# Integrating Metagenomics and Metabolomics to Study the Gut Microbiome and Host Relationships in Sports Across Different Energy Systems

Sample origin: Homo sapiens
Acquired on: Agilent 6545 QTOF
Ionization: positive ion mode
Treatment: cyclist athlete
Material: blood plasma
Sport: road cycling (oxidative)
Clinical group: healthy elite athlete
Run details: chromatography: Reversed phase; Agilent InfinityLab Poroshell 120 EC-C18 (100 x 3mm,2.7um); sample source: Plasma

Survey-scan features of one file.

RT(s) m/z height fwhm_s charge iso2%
683 803.978 2.7e3 4 2 -
683 820.469 2.6e3 5 - -
683 821.472 2.3e3 5 - -
683 613.420 2.2e3 4 - -
683 591.263 2.2e3 5 - -
683 185.103 2.1e3 5 - -
683 533.786 2.0e3 4 - -
683 109.101 2.0e3 15 - -
683 552.262 1.8e3 4 - -
683 296.296 1.7e3 4 - -
683 1068.587 1.6e3 4 - -
683 80.940 1.5e3 9 - -
683 823.332 1.5e3 6 - -
683 757.491 1.4e3 4 - -
683 550.259 1.4e3 5 - -
683 782.462 1.3e3 4 - -
683 790.573 1.3e3 20 - -
684 459.248 6.3e3 5 1 -
684 791.514 3.5e3 4 - -
684 580.292 3.0e3 6 1 -
684 564.315 2.3e3 6 - -
684 578.256 2.2e3 5 - -
684 863.325 1.9e3 8 - -
684 600.262 1.7e3 5 - -
684 830.498 1.5e3 6 1 -
684 830.556 1.3e3 7 - -
685 585.229 5.6e3 7 1 42
685 528.309 4.0e3 4 - -
685 579.262 3.8e3 6 1 -
685 618.247 2.8e3 7 - -
685 634.291 2.4e3 7 1 -
685 606.296 2.2e3 7 - -
685 805.319 2.0e3 6 - -
685 616.286 1.9e3 8 - -
685 588.235 1.8e3 6 - -
685 807.573 1.8e3 14 - -
685 653.216 1.6e3 7 - -
685 664.248 1.4e3 8 - -
685 820.527 1.3e3 11 - -
685 834.601 1.3e3 23 1 -
685 212.052 1.3e3 5 - -
686 804.553 4.5e3 19 1 -
686 506.360 2.9e3 4 1 -
686 437.373 2.4e3 4 1 -
686 228.269 1.4e3 16 - -
686 158.155 1.3e3 12 - -
686 689.560 1.2e3 14 - -
687 568.339 2.8e3 7 - -
687 149.059 1.2e3 12 - -
687 744.589 1.2e3 49 - -
688 224.129 3.5e3 15 - -
688 71.929 3.0e3 17 - -
689 75.945 5.3e3 29 - -
689 592.338 3.5e3 4 - -
689 277.217 1.4e3 12 - -
689 165.054 1.2e3 14 - -
689 398.327 1.2e3 6 - -
690 73.945 3.0e3 29 - -
690 116.972 2.0e3 25 - -
690 209.154 1.6e3 8 - -
690 339.346 1.4e3 12 - -
691 281.247 1.2e3 12 - -
692 135.044 4.7e3 29 1 -
692 119.086 2.3e3 8 - -
692 344.353 1.5e3 4 - -
693 256.300 1.8e3 8 - -
694 211.133 5.5e3 5 - -
694 155.070 1.5e3 4 - -
695 476.275 5.8e3 4 1 -
695 191.085 4.6e3 4 - -
695 338.342 4.0e3 15 - -
695 149.023 3.8e3 11 - -
695 302.019 3.2e3 14 - -
695 809.589 2.7e3 22 - -
695 282.279 2.0e3 4 - -
695 369.352 1.4e3 9 - -
696 504.309 5.3e3 5 - -
696 436.283 5.3e3 5 1 -
696 759.632 1.9e3 9 - -
696 121.101 1.8e3 7 - -
697 781.557 1.8e3 20 - -
697 193.123 1.2e3 7 - -
698 1080.563 7.9e3 3 - -
698 249.185 7.8e3 5 - -
698 1082.562 3.7e3 3 - -
698 618.247 2.6e3 5 - -
699 314.030 3.2e3 5 - -
699 842.345 2.6e3 8 - -
699 1017.131 2.3e3 5 - -
699 567.263 2.0e3 6 - -
699 757.491 1.6e3 6 - -
699 522.301 1.4e3 4 - -
699 798.420 1.3e3 5 - -
699 1053.618 1.3e3 5 2 -
700 1010.646 7.7e3 5 2 -
700 507.325 6.6e3 7 2 -
700 508.821 3.9e3 5 - -
700 1091.599 3.9e3 6 1 45
700 166.063 3.7e3 5 - -
700 771.521 1.4e3 5 - -
700 770.515 1.4e3 6 - -
700 515.358 1.4e3 4 - -
700 1040.594 1.2e3 6 - -
701 599.441 8.1e3 5 1 -
701 754.990 6.1e3 7 2 -
701 897.692 5.3e3 4 - -
701 1014.155 4.7e3 5 - -
701 570.356 4.2e3 6 - -
701 613.420 3.9e3 6 1 -
701 312.030 3.7e3 5 - -
701 1065.687 3.6e3 5 1 -
701 1045.140 2.8e3 4 1 -
701 1043.136 2.5e3 4 2 -
701 240.100 2.0e3 9 - -
701 366.664 1.6e3 5 - -
701 237.993 1.6e3 4 - -
701 140.544 1.2e3 4 - -
702 580.293 4.8e3 9 - -
702 841.342 4.6e3 9 - -
702 1047.594 4.5e3 6 - -
702 552.261 3.6e3 8 - -
702 1063.672 2.6e3 6 1 -
702 781.957 2.4e3 7 2 -
702 1029.118 2.3e3 5 - -
702 553.262 2.3e3 8 - -
702 1049.600 2.0e3 6 - -
702 1031.124 2.0e3 5 2 -
702 267.648 1.8e3 5 - -
702 352.185 1.7e3 6 - -
702 578.256 1.7e3 6 - -
702 1027.665 1.7e3 4 2 -
702 1094.603 1.6e3 6 1 -
702 1047.652 1.4e3 5 - -
703 1017.687 8.3e3 4 - -
703 538.309 8.2e3 10 1 43
703 1035.638 7.7e3 5 1 21
703 1074.598 5.2e3 8 - -
703 598.267 4.4e3 9 - -
703 766.487 3.4e3 3 - -
703 591.263 3.3e3 9 1 -
703 283.264 3.2e3 9 - -
703 450.359 2.8e3 4 - -
703 1081.641 2.3e3 4 - -
703 1076.600 1.6e3 5 - -
703 565.318 1.4e3 9 - -
703 526.299 1.4e3 6 - -
703 1090.597 1.3e3 7 - -
703 551.261 1.3e3 8 - -
703 1066.650 1.2e3 5 - -
704 339.291 8.2e3 4 1 -
704 459.250 6.3e3 10 1 -
704 585.229 4.3e3 6 1 38
704 579.262 3.0e3 5 - -
704 533.787 2.3e3 9 - -
704 786.654 2.3e3 5 - -
704 509.344 1.9e3 4 - -
704 805.320 1.7e3 7 - -
704 475.222 1.6e3 7 - -
704 863.323 1.5e3 10 - -
705 634.292 4.2e3 5 1 -
705 618.248 3.4e3 7 1 -
705 663.243 3.3e3 7 1 -
705 601.244 3.0e3 5 - -
705 341.269 3.0e3 3 - -
705 643.188 2.5e3 3 - -
705 653.215 2.4e3 5 - -
705 102.092 1.8e3 10 - -
705 540.367 1.6e3 4 - -
705 616.288 1.4e3 7 - -
705 645.184 1.2e3 9 - -
705 608.293 1.2e3 8 - -
706 748.543 1.8e3 7 - -
707 568.337 2.7e3 9 1 -
707 1041.649 2.3e3 6 1 -
707 105.935 1.7e3 32 - -
707 787.668 1.3e3 19 - -
707 617.286 1.2e3 6 - -
707 133.086 1.2e3 14 - -
708 621.274 7.3e3 5 1 18
708 1044.707 6.0e3 4 - -
708 504.346 4.8e3 4 - -
708 564.323 3.3e3 6 1 -
708 611.244 3.0e3 5 1 59
708 534.355 2.8e3 5 - -
708 485.264 2.6e3 5 - -
708 660.307 2.5e3 3 - -
708 624.281 2.3e3 5 - -
708 660.491 2.2e3 7 - -
708 1070.603 2.1e3 3 1 -
708 644.264 2.1e3 6 - -
708 704.517 2.0e3 11 1 -
708 605.278 2.0e3 5 - -
708 1039.670 1.6e3 9 - -
708 645.267 1.6e3 5 - -
708 642.301 1.5e3 4 - -
708 590.330 1.3e3 5 - -
708 235.169 1.2e3 16 - -
709 616.464 2.9e3 9 1 -
709 286.312 1.9e3 5 - -
709 606.303 1.9e3 5 - -
